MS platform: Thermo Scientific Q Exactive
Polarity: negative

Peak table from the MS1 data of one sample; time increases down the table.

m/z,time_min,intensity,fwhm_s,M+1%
229.992,11.02,3.0e5,16,-
121.031,11.02,1.5e5,17,-
126.905,11.04,3.0e5,140,-
76.970,11.06,2.5e5,48,-
117.056,11.06,1.3e5,68,-
116.034,11.09,2.7e5,1,-
116.032,11.10,6.9e5,4,-
267.025,11.10,3.0e5,11,-
96.977,11.10,1.7e5,48,-
159.066,11.10,1.1e5,24,-
327.046,11.10,1.1e5,9,-
330.021,11.11,2.5e5,11,-
181.009,11.11,1.8e5,30,-
348.087,11.12,7.2e5,16,16
235.953,11.12,1.8e5,30,-
259.130,11.12,7.2e5,15,-
116.112,11.14,7.4e5,9,-
156.991,11.14,5.4e5,44,-
116.113,11.14,4.5e5,4,-
116.033,11.15,3.9e5,4,-
172.958,11.15,1.9e5,38,-
123.989,11.16,4.0e5,31,-
101.981,11.16,1.3e5,31,-
162.960,11.19,1.1e5,27,-
115.007,11.22,1.4e5,2,-
183.013,11.24,2.0e5,12,-
290.088,11.24,1.9e5,12,14
116.113,11.27,2.7e5,2,-
304.061,11.28,3.0e5,13,-
390.134,11.28,1.3e5,14,-
116.111,11.31,2.2e5,4,-
295.067,11.32,1.6e5,7,-
143.991,11.33,1.4e5,24,-
95.014,11.33,1.2e5,4,-
376.066,11.34,5.8e5,11,-
173.002,11.34,1.6e5,12,-
96.970,11.36,6.1e5,42,-
134.895,11.36,4.9e5,1,-
92.928,11.36,1.8e5,1,-
330.130,11.36,1.4e5,16,-
136.892,11.36,1.3e5,20,-
94.925,11.36,1.2e5,1,-
120.067,11.40,1.2e5,15,-
96.970,11.41,4.7e5,11,-
102.056,11.41,2.6e5,23,-
116.973,11.41,1.8e5,62,-
99.045,11.43,1.2e5,47,-
296.135,11.45,3.6e5,24,-
179.038,11.46,7.5e5,91,-
116.929,11.46,2.6e5,24,-
115.004,11.48,3.7e5,2,-
128.072,11.48,1.8e5,22,-
395.096,11.48,1.3e5,36,-
83.014,11.48,1.1e5,3,-
95.014,11.48,3.3e5,7,-
115.004,11.52,2.5e5,7,-
239.199,11.53,2.1e5,6,-
238.956,11.54,2.0e5,4,-
83.014,11.54,1.3e5,2,-
103.040,11.55,2.1e5,4,-
253.086,11.55,1.5e5,15,-
216.098,11.55,1.1e5,7,-
242.175,11.55,1.1e5,6,-
128.035,11.57,4.3e5,5,-
83.014,11.57,1.7e5,2,-
201.038,11.57,4.3e5,37,12
286.060,11.57,2.4e5,14,-
98.949,11.57,1.2e5,81,-
89.052,11.58,1.2e5,6,-
263.009,11.59,3.9e5,8,-
238.958,11.59,3.0e5,4,-
375.114,11.59,1.3e5,23,-
178.978,11.59,5.3e5,4,-
88.997,11.59,1.4e5,2,-
241.929,11.59,1.2e5,6,-
118.993,11.59,1.1e5,2,-
135.971,11.60,2.5e5,11,-
179.132,11.60,5.5e5,2,-
83.014,11.60,1.8e5,2,-
242.174,11.60,1.2e5,9,-
239.197,11.61,3.0e5,14,-
135.030,11.61,2.5e5,19,-
72.017,11.61,2.2e5,11,-
89.051,11.61,1.4e5,2,-
119.076,11.61,1.2e5,6,-
101.061,11.61,7.2e5,2,-
302.045,11.61,6.1e5,12,13
95.014,11.61,5.5e5,8,-
94.965,11.61,3.2e5,23,-
175.047,11.61,2.2e5,8,-
153.017,11.62,3.9e5,36,5
245.027,11.62,1.5e5,39,-
119.976,11.63,2.5e5,10,-
181.060,11.63,9.5e5,27,-
420.144,11.64,1.2e5,17,32
114.028,11.65,5.9e5,27,-
129.056,11.65,2.9e5,6,-
83.014,11.65,1.9e5,3,-
115.004,11.65,1.4e5,10,-
243.048,11.65,1.4e5,35,-
